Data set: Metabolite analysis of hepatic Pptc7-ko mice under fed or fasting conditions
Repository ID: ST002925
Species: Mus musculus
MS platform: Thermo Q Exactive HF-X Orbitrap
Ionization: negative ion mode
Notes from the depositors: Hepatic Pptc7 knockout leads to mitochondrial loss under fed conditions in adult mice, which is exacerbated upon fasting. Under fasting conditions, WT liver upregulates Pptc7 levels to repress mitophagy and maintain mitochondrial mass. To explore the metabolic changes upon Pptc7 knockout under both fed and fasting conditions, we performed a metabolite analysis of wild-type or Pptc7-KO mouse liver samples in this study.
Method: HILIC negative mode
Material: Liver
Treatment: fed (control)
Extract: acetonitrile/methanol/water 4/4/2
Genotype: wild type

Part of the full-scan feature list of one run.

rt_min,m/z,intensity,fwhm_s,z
10.13,81.9521,4.7e6,7,-
10.13,80.9641,1.6e6,7,-
10.13,123.5952,1.6e6,7,-
10.13,249.2735,1.5e6,3,-
10.13,125.9100,1.4e6,4,-
10.13,521.0329,1.3e6,5,-
10.13,455.1450,1.0e6,3,-
10.13,126.0926,9.8e5,4,-
10.13,122.9961,9.1e5,6,-
10.13,811.5873,7.8e5,3,-
10.13,874.5965,7.8e5,4,-
10.13,125.9760,7.2e5,7,-
10.14,452.1374,4.7e6,4,1
10.14,473.1011,2.2e6,4,-
10.14,123.6701,1.3e6,5,-
10.14,433.1128,1.2e6,3,-
10.14,128.0064,7.1e5,6,-
10.14,272.0074,7.0e5,6,-
10.14,411.9830,5.9e5,7,-
10.15,116.0706,3.4e6,7,-
10.15,114.0549,3.0e6,7,-
10.15,111.9460,1.2e6,2,-
10.16,119.9750,2.3e6,5,-
10.16,661.1044,1.4e6,2,-
10.17,411.0746,3.4e6,3,-
10.17,124.0982,2.4e6,7,-
10.17,431.5861,1.6e6,3,2
10.17,308.0982,1.1e6,4,-
10.17,305.0447,6.6e5,5,-
10.17,314.0989,6.2e5,3,-
10.17,202.1077,5.8e5,3,-
10.18,158.9382,2.6e6,12,-
10.18,131.0340,2.4e6,9,-
10.18,167.0203,1.8e6,5,-
10.18,433.0565,1.5e6,6,1
10.18,123.9011,1.0e6,10,-
10.18,222.0072,8.0e5,3,-
10.18,137.9856,6.2e5,6,-
10.18,262.1292,6.0e5,4,-
10.18,286.3695,5.8e5,3,-
10.19,136.8906,2.4e6,4,-
10.19,103.0390,1.9e6,11,-
10.19,264.0405,1.9e6,5,-
10.19,161.9127,1.8e6,4,-
10.19,135.9441,8.6e5,8,-
10.19,136.0064,7.6e5,4,-
10.20,116.0706,3.4e6,4,-
10.20,594.0621,1.4e6,4,1
10.20,365.1350,1.2e6,4,1
10.20,135.8937,9.2e5,5,-
10.20,168.0128,1.8e6,5,-
10.20,133.0133,1.5e6,5,-
10.21,368.0629,2.2e6,4,1
10.21,573.1253,1.5e6,4,1
10.21,241.0114,1.5e6,3,-
10.21,508.1286,1.1e6,7,-
10.21,117.9277,8.6e5,17,-
10.21,595.1096,7.1e5,3,-
10.22,459.6000,1.1e6,3,2
10.22,285.7464,9.9e5,4,-
10.22,540.0537,7.6e5,5,-
10.22,538.0027,6.1e5,3,1
10.23,210.9310,1.7e6,16,-
10.23,375.9496,1.4e6,7,1
10.23,558.0642,1.2e6,5,1
10.23,446.1099,1.2e6,4,1
10.23,378.1040,6.3e5,4,-
10.24,103.0390,2.5e6,16,1
10.25,424.5790,3.1e6,4,2
10.25,208.9844,1.9e6,4,-
10.25,114.9353,6.7e5,23,-
10.26,254.0151,2.7e6,21,1
10.26,116.0244,1.4e6,7,1
10.26,234.9210,1.1e6,15,-
10.26,236.0044,7.3e5,9,-
10.26,288.9086,6.8e5,14,-
10.26,469.8852,6.7e5,4,1
10.26,143.9904,6.6e5,18,-
10.26,293.8908,6.4e5,13,-
10.26,142.9975,6.1e5,8,-
10.27,310.9018,3.8e6,13,-
10.27,292.8913,3.3e6,13,-
10.27,391.9081,3.2e6,5,1
10.27,370.8684,2.4e6,13,1
10.27,292.9456,1.8e6,14,-
10.27,233.9238,1.8e6,15,-
10.27,286.9117,1.8e6,6,-
10.27,280.0283,9.9e5,4,-
10.27,167.9309,9.4e5,4,-
10.27,311.9013,7.6e5,13,-
10.27,430.8350,6.3e5,4,1
10.28,373.8973,6.3e5,4,-
10.28,88.0393,6.1e5,9,-
10.29,348.0868,5.4e6,4,1
10.29,193.0347,2.4e6,8,1
10.29,356.0588,7.8e5,4,-
10.30,135.9700,1.1e6,31,-
10.30,168.9804,9.9e5,3,-
10.30,306.0763,8.0e5,8,-
10.31,99.0441,2.2e6,5,1
